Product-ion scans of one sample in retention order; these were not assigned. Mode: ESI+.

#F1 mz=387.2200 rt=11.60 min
strong (>30%): 387.2167 197.0806
medium (5-30%): 183.0654 331.1299 369.2038 195.0652 237.1111 237.0737 119.0848 235.0961 209.0812 355.1945 223.0982
weak (<5%): 275.1265

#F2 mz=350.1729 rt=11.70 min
strong (>30%): 135.9597
medium (5-30%): 256.1373 218.0927
weak (<5%): 124.0259 162.0574 123.0502 333.3860 255.1988

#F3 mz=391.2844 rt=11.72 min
strong (>30%): 148.9443 279.1425
medium (5-30%): 167.0372 113.0477 373.3477 71.0873 261.1678 347.0747 365.2075 359.3949 331.2390
weak (<5%): 247.0472 184.1207 346.1332

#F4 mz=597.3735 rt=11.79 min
strong (>30%): 216.0548 383.2832 182.1590
medium (5-30%): 579.4758 499.5158 298.2026 554.1910 580.6492 553.1765 285.2074 324.2369 365.3407 537.2685 325.2927

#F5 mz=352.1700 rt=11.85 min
strong (>30%): 137.9895 256.0681
medium (5-30%): 220.1729
weak (<5%): 335.3773 136.0375 124.0781 164.0984 334.2130 137.1242 123.0282

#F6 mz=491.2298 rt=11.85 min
strong (>30%): 202.1071 216.1225 123.1167
medium (5-30%): 485.2851 384.7353 284.1837 292.9253 227.8654 366.1492 166.9444 276.3165 406.9937 210.9488 197.9031

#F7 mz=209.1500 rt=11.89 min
strong (>30%): 191.1520
medium (5-30%): 151.1353 181.0827 149.1006 153.0019 145.1030 150.0486 122.9913 163.0604 99.0000
weak (<5%): 192.0304 140.9583 183.1958

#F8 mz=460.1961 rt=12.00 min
strong (>30%): 383.2114 118.9896
medium (5-30%): 415.3706 366.2510 265.1076 442.4030 186.1530 135.0702 295.1396 414.3289
weak (<5%): 132.9715 443.4460 438.4129 185.0809

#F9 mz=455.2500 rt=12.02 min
strong (>30%): 413.2771 395.2301 446.9387 437.3263 446.2664 355.8474
medium (5-30%): 438.5390 405.8970 411.3347 397.3986 335.1862 414.2080 423.9189 425.4039

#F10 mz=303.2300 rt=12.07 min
strong (>30%): 285.2319
medium (5-30%): 267.3088 243.0742 257.2880 261.0651 201.1986 286.1665 215.0104 175.1402
weak (<5%): 233.2888 243.9784 167.1039 189.1055 247.1763

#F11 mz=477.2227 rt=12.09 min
strong (>30%): 460.3932 377.7923 459.4622
medium (5-30%): 417.2787 421.3605 433.2105 468.9644 410.3365 420.3871 458.8331 311.1956 467.9458 333.3340 447.0914

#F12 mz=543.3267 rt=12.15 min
strong (>30%): 496.4890 116.0741 526.4030 198.1369 443.9727
medium (5-30%): 174.0499 374.3406 483.2870 499.1489 123.0702 525.2847 534.8230 403.3332 399.3862

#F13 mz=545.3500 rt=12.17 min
strong (>30%): 527.3232 485.4108 528.1790 487.1913 502.7289 510.4095 536.9738 522.9412 519.1356
medium (5-30%): 376.2386 514.4786 404.3441 232.2314 178.1620

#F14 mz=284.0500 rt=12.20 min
strong (>30%): 243.0199 261.0302 225.0091
weak (<5%): 242.0349 244.0210

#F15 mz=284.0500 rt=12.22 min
strong (>30%): 266.1892 224.9935 242.2417 243.0006 267.2905 224.0617
medium (5-30%): 265.1348 226.1674 261.1930 226.8358 112.0300 251.3067 252.1794
weak (<5%): 238.0669

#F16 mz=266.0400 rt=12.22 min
strong (>30%): 224.9788 243.0197 225.0088 223.9782 261.0310
medium (5-30%): 222.9773 131.0108 260.2456 106.1167 228.9526 249.8912 243.0897

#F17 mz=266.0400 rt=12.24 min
strong (>30%): 224.8800 243.0393
medium (5-30%): 230.2546 248.1205 261.0294 193.1065 206.1604 226.1667
weak (<5%): 231.1541 221.2698 220.1321 153.9649 252.9350 262.1968

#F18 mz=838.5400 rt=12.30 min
strong (>30%): 706.6238
medium (5-30%): 581.4344 423.4247 298.1658 624.5181
weak (<5%): 341.2764 541.4861 216.1516 653.7397 499.3322 820.5290

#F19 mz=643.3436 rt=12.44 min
strong (>30%): 216.1227 429.2224 123.1166
medium (5-30%): 643.3420 382.2220 260.1120 389.1913 242.1380 159.0653
weak (<5%): 176.0919 455.2375 115.0387 596.3398 474.2341

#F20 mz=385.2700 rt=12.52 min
strong (>30%): 367.2944 334.9654
medium (5-30%): 342.3376 97.0688 325.2491 343.1740 223.1712 349.1794 293.3179 249.2232 265.2584 273.2765 95.0577 327.0791

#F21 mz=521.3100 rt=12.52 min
strong (>30%): 521.3167 102.0910
medium (5-30%): 483.3424 456.3222 123.1167
weak (<5%): 138.0490 184.1694 485.3395 149.1846 111.1231 261.7551 188.8508

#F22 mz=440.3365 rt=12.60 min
strong (>30%): 423.4096 219.1809 363.2815 422.4035 381.2957 145.0092 237.2321
medium (5-30%): 123.0466 149.1367 279.2867 382.2674 243.2852 405.2101 374.8084

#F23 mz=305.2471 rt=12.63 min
strong (>30%): 235.1634 245.0654 287.2112
medium (5-30%): 263.1628 269.2118 233.2206 227.2228 261.2118 193.0492 288.1501
weak (<5%): 132.9572 262.1584 259.0918 173.2107

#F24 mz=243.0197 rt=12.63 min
strong (>30%): 155.1182 98.9748 131.0237

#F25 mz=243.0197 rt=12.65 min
strong (>30%): 225.1526 201.0862 183.1207
medium (5-30%): 202.1005 184.1148 198.1342 155.0637 200.1152 137.0659 207.1100
weak (<5%): 169.2033 197.0941 185.0160 224.2095

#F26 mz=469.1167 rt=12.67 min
strong (>30%): 451.4269 452.4539 413.1490
medium (5-30%): 184.0291 450.3934 409.2651 443.1817 369.2529 386.4521
weak (<5%): 410.1345 371.3400 185.1945 284.1769 425.1591

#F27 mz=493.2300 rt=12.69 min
strong (>30%): 475.3842 392.9894 433.0116
medium (5-30%): 451.1445 449.2343 386.0517 369.3118 392.0708 385.2453 485.1659 216.1435 476.1635 351.1768 292.2230

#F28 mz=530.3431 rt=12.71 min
strong (>30%): 170.1538
medium (5-30%): 439.3162 421.3061 467.3477 530.3440 454.3403 453.3322 302.1960 153.1512 138.1277 286.1648
weak (<5%): 183.1617 451.3160 168.1381

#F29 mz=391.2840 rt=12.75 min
strong (>30%): 149.0080 279.2017
medium (5-30%): 113.1492 167.0850 373.4252 261.1838 331.3880 332.1433 365.2182
weak (<5%): 366.0785 355.4291 249.0767 339.2929 83.0038

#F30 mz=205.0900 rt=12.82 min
strong (>30%): 145.0655 162.9894
medium (5-30%): 163.9690 149.0391 187.1791
weak (<5%): 121.0218 142.8518

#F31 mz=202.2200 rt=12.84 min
strong (>30%): 141.9963
medium (5-30%): 143.0436 159.9522 161.0000 184.1770 185.0753
weak (<5%): 196.9286 165.9971 155.1690

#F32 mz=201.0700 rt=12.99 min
strong (>30%): 142.0006 160.0542
medium (5-30%): 183.1570 141.0635 145.0925 158.9587
weak (<5%): 155.0259 59.0130 127.0108

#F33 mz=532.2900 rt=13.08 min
strong (>30%): 515.3550 469.4264
medium (5-30%): 170.0546 346.0938 441.4048 375.2437 122.9883 455.4141 199.1019 467.5540 487.3978 125.0687 328.1925 468.4416

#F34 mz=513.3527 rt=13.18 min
strong (>30%): 116.0352 198.0854
medium (5-30%): 316.2097 468.7956 438.3754 453.2850 138.0979 504.3028 123.0495 496.4655 495.2912 442.4864 481.3642 455.5069

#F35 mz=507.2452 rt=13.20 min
strong (>30%): 135.9402 489.3162 460.3984
medium (5-30%): 490.4981 336.2651 485.0369 125.0084 488.4756 275.8946 475.3256 433.3276 218.0695 499.0281 162.0653

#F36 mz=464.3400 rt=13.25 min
strong (>30%): 464.3386 446.4450 447.2922 334.8962
medium (5-30%): 455.9041 243.2742 404.1445 201.1322 415.0052 184.0456 422.2242 433.9149 149.1152 173.1195

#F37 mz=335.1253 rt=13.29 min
strong (>30%): 195.1839 317.2234 229.2901 89.0814 299.3535
medium (5-30%): 133.0498 212.2101 177.1565 265.0057 221.1796 217.2041 125.1605 291.3361 274.1656

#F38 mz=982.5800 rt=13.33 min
strong (>30%): 864.6460 882.6358 485.4125 581.5231 499.3558 567.5154
medium (5-30%): 850.6064 699.5395 768.6328 782.4803 685.5784 284.2205 216.0621 298.1838

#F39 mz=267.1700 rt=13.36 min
strong (>30%): 211.1030
medium (5-30%): 155.0485 249.2388 244.0290 99.0245 226.0226
weak (<5%): 231.1703 207.2162 209.2533 225.2427 227.1079 212.1283

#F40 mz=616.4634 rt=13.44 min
strong (>30%): 599.5731
medium (5-30%): 598.7180 594.7064 572.3876 573.2556 604.4622 528.3166 476.4218 584.6025 459.4633 415.3542 475.4965 556.2994 600.6401

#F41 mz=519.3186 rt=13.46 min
strong (>30%): 519.3191
medium (5-30%): 419.2303 483.3422 136.0523 184.0732 456.3189
weak (<5%): 383.2541 379.1995 184.1694 218.1306 302.1959 453.3321 100.0754 185.0766

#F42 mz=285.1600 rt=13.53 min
strong (>30%): 243.0196 244.0210 225.0091 261.0294
medium (5-30%): 245.0174 226.0107 240.2323 262.0309 182.0219 227.0064 263.0283
weak (<5%): 222.9678 229.0988 116.1144

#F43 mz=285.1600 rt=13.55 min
strong (>30%): 224.9952 229.0938 243.1147
medium (5-30%): 267.2489 225.9615 262.1437 261.1092 227.0784 244.0922 240.3008
weak (<5%): 242.1190 230.1073 245.0382 228.1590

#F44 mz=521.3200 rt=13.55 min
strong (>30%): 521.3171 421.2281 138.0494
medium (5-30%): 456.3195 383.2538 483.3424 220.1276 381.1968 202.1075 100.0754 124.1119 136.0524 184.1695 356.2312

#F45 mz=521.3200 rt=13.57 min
strong (>30%): 483.4464 421.4196
medium (5-30%): 485.4629 453.4487 503.5029 383.2841
weak (<5%): 456.3146 184.0516 420.6844 504.4078

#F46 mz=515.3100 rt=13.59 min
strong (>30%): 497.5081 506.3218 403.4351 429.2334
medium (5-30%): 506.9570 498.3942 332.7713 452.6674 130.9914 477.3858 485.5212 473.2484 277.3367 502.7702

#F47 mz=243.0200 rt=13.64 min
strong (>30%): 155.1177 98.9752 159.0213 131.0261
medium (5-30%): 206.2112 111.9039

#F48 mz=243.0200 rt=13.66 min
strong (>30%): 224.9576 201.0876
medium (5-30%): 183.0697 140.1690 197.2345 208.1917 179.2333 155.1426 225.9785 145.0165 211.1395 207.1707 183.9213 173.0893

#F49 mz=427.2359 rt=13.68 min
strong (>30%): 269.1348 409.3173
medium (5-30%): 367.1059 315.3296 286.3371 368.1174 287.1919 129.0330 110.9834 197.0910 391.8570 353.1870 386.1841 258.1814

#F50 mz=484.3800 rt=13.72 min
strong (>30%): 467.4335 116.0061 438.3704
medium (5-30%): 198.0909 123.0141 316.1802 466.4667 468.4439
weak (<5%): 142.0568

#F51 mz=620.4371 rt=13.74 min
strong (>30%): 603.5321
medium (5-30%): 602.6379 435.3355 184.1013
weak (<5%): 277.2354 604.5892 321.2990 491.5837 265.2321 561.4741 303.3293 479.4921 584.6564

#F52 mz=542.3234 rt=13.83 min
strong (>30%): 524.4265 184.0315
medium (5-30%): 525.4319
weak (<5%): 457.2725

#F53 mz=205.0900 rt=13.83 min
strong (>30%): 103.0057 163.0628 145.0522 145.0278 104.9918 163.0309 149.1331 121.0167
medium (5-30%): 145.0175 187.1143 167.8886 135.1169 194.1594 144.8500

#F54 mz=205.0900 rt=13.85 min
strong (>30%): 145.0432 163.0792
medium (5-30%): 148.9905 143.1893 163.9737 177.1080 187.0928 59.0456
weak (<5%): 147.1019 103.0656 178.9525

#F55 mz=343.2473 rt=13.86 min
strong (>30%): 343.2470 113.0959 243.0190 183.1380
medium (5-30%): 95.0851 261.0304 225.0097 231.1577 96.0711 213.1487 240.2301

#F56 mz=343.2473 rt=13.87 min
strong (>30%): 284.1647 325.3379
medium (5-30%): 301.3555 83.0812 183.2223 243.1527 302.1730 213.1780 223.2837 299.1742 308.7818 215.0022 239.2667
weak (<5%): 109.0473

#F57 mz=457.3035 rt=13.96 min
strong (>30%): 399.2629 448.3939
medium (5-30%): 439.3094 288.1739 125.1217 123.0196 435.6538 170.0987 357.2141 440.3879 413.4396 425.3223 449.1407 415.2439

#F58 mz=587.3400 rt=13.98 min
strong (>30%): 587.3436 216.1228 373.2230 217.1264 372.2202
medium (5-30%): 371.2186 218.1278 123.1167 124.1201
weak (<5%): 326.2254 540.3408 202.1060 497.9450 324.2151

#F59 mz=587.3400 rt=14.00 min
strong (>30%): 372.2713 373.2585 216.0386 371.2239 217.0867
medium (5-30%): 569.5516 570.3118 540.4333 449.4540 218.1931 159.0768 543.2755 455.3872 298.2998

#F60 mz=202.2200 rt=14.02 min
strong (>30%): 142.0417
medium (5-30%): 160.0837 142.9658 160.9849 184.1980
weak (<5%): 159.0151 174.1441 119.0139

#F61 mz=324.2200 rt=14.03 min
strong (>30%): 282.9991
medium (5-30%): 282.9633 324.2166 264.9863 202.1064 281.9797 264.9503 225.9376 282.8852
weak (<5%): 265.9903 94.9590 186.1360 190.2080 172.1134

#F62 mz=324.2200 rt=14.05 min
strong (>30%): 306.3567 264.1490 283.1649 279.2100 282.2275
medium (5-30%): 265.0426 301.2720 289.3370 229.2872 309.6708 224.9019 298.9628 307.2487 292.3525

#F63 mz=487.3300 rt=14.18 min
strong (>30%): 487.3282 116.1068
medium (5-30%): 375.1715 117.1100 123.1166 431.2330
weak (<5%): 440.3143 245.9143 356.7071 198.2228 98.8828 143.1819 458.6621 203.1160

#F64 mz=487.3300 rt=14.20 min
strong (>30%): 431.3289
medium (5-30%): 375.2869 469.4749 440.4833 443.2140 457.1111 470.3853 367.1071 376.1935 118.1359 318.0208
weak (<5%): 451.4444 455.5201 374.6682

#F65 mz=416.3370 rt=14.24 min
strong (>30%): 357.2661 339.2933 144.9359 237.2503
medium (5-30%): 399.3191 255.2477 283.3229 381.4042 269.1152 356.2332 340.4065 407.2019 219.1869 297.2463

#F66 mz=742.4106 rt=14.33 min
strong (>30%): 373.3448 371.2809
medium (5-30%): 724.6060 725.6678 453.3813 695.6618 324.3023 183.9761 331.2950 455.3752 202.1262
weak (<5%): 557.5161 571.4813 326.3119

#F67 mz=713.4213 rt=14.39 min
strong (>30%): 216.0246 499.3375 581.4404 298.1463
medium (5-30%): 416.2247 538.3942 158.9478
weak (<5%): 242.0567 459.3434

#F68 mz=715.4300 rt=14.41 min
strong (>30%): 216.1228 715.4269 217.1264
medium (5-30%): 500.3040 298.2011 123.1167 299.2047 218.1279 499.3018 501.3071
weak (<5%): 242.1387 124.1200 159.0650 243.1415

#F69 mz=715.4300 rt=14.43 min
strong (>30%): 216.1018 500.4553 217.1776 501.4092 582.5250 298.1844 583.5746
medium (5-30%): 299.3135 499.4149 218.1212 539.4714 300.3020 581.5162 159.0566

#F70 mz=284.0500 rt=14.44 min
strong (>30%): 243.0198 261.0302 225.0092
weak (<5%): 242.0358 244.0207 260.0480

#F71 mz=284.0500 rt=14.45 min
strong (>30%): 266.2408 242.9737
medium (5-30%): 225.1709 242.0317 224.1295 267.2890 253.0088 226.0607 183.1560 239.2052 248.2608 265.3044 180.0931 249.2130

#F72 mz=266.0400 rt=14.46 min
strong (>30%): 224.9786 243.0195 223.9780
medium (5-30%): 261.0302 225.0087 222.9742
weak (<5%): 247.2380 122.1421 238.2416 255.3181 254.3092 104.0478 245.8176 235.1396

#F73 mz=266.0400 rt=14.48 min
strong (>30%): 224.9506 243.0505
medium (5-30%): 248.2494 207.1844 261.1109 234.2766 206.2389 243.9792 196.2490
weak (<5%): 169.0959 220.2723 109.0690 132.0165 233.2887

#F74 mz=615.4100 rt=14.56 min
strong (>30%): 483.4774 597.5190 401.4108 300.2700 299.2616
medium (5-30%): 598.5549 606.2606 298.2431 482.4633 216.1407 400.2812 399.2549 540.4506 557.5136

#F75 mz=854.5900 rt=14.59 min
strong (>30%): 133.0858 291.2315 247.2054 177.1118
medium (5-30%): 184.0735 165.0909 273.2216 121.0646 147.0806 175.0961 131.0703 854.5776 335.2596 211.1324

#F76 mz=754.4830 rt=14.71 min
strong (>30%): 385.3396 371.3129 453.3685 571.4916 707.5986 467.4023
medium (5-30%): 736.5234 324.3062 585.4689 737.6131 694.6069 704.3497 184.1819 202.0980

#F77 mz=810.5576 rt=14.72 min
strong (>30%): 133.0858 247.2053 291.2314 184.0730
medium (5-30%): 121.0646 177.1116 165.0904 147.0802 149.0959 131.0696 273.2216 135.0804 175.0966
weak (<5%): 117.0906

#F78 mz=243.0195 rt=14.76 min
strong (>30%): 225.1740
medium (5-30%): 201.0842 183.1465 184.1848 226.1943 169.1194 159.1323 199.1573 195.1098 123.0990 200.1060 107.1301 198.1233 219.7973

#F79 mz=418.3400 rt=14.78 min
strong (>30%): 382.4040 400.4367
medium (5-30%): 359.3559 401.3302 270.0919 311.8680 256.2067 360.4424 396.6905
weak (<5%): 364.3707 383.3348 258.0652 233.1969 239.2720

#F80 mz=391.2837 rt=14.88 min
strong (>30%): 148.9433 279.1767
medium (5-30%): 166.9404 113.0730 261.1905 365.1635 374.6660
weak (<5%): 319.7170 215.1842 237.2105 347.4171 219.1943 349.1904 200.1622

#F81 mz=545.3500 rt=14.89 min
strong (>30%): 184.0730
medium (5-30%): 185.0775 440.1565 527.3516 323.2854 306.8429 226.1828 196.9514 229.8880

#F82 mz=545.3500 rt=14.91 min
strong (>30%): 527.5001 528.5171 183.9821
medium (5-30%): 526.7844 485.2656 536.0946 487.3678 285.3327 516.4590 529.7908 501.8004 386.3713 505.7809 518.8918

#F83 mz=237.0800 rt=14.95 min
strong (>30%): 195.0447 219.2308
medium (5-30%): 135.0926 121.1089 201.2528
weak (<5%): 149.1268 167.2077 196.2087 177.1593 217.9886 193.1964 99.0567

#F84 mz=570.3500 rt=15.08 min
strong (>30%): 184.0730 227.2002 185.0766
medium (5-30%): 186.0774
weak (<5%): 133.0857 552.3356

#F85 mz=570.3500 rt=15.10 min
strong (>30%): 553.5778 552.4743 184.0235
medium (5-30%): 227.1803 185.0225 186.0124
weak (<5%): 503.4976 330.1301 300.1210 562.0714 550.4063 551.5491 510.9390

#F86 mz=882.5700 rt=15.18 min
strong (>30%): 750.6699 581.4914 499.3813 699.5190 467.4026
medium (5-30%): 385.3073 668.5454 585.5151 216.0738 298.2244 864.7817
weak (<5%): 485.4689 302.2440 284.2794

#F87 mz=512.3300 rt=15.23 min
strong (>30%): 184.0730 512.3337 104.1067
medium (5-30%): 494.3232
weak (<5%): 258.1104

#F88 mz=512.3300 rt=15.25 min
strong (>30%): 494.4386
medium (5-30%): 495.4451 184.0092

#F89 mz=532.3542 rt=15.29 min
strong (>30%): 375.1718 431.2339 487.2968
medium (5-30%): 532.3542
weak (<5%): 319.1089

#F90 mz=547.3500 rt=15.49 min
strong (>30%): 184.0730 186.0774 185.0767
medium (5-30%): 119.0854 187.0806
weak (<5%): 104.1068 487.2124

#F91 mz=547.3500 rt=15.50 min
strong (>30%): 529.4656 505.3098 184.0338 530.4772 487.2955 185.0511
medium (5-30%): 186.1086 538.6218 516.5870 187.1184 492.4019
weak (<5%): 425.4562 427.3173 525.2229

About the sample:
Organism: Papio anubis
Acquired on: LTQ Orbitrap Velos (Thermo Scientific)
Study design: Study of how moderate maternal nutrient restriction causing intrauterine growth restriction affects fetal baboon cardiac tissue. Lipidomics of fetal heart tissue was done, with fetuses from control-fed or 70% diet-restricted mothers.
Material: fetal cardiac tissue
Dataset: MetaboLights MTBLS426 - GNPS Sexual dimorphism in the fetal cardiac response to maternal nutrient restriction.
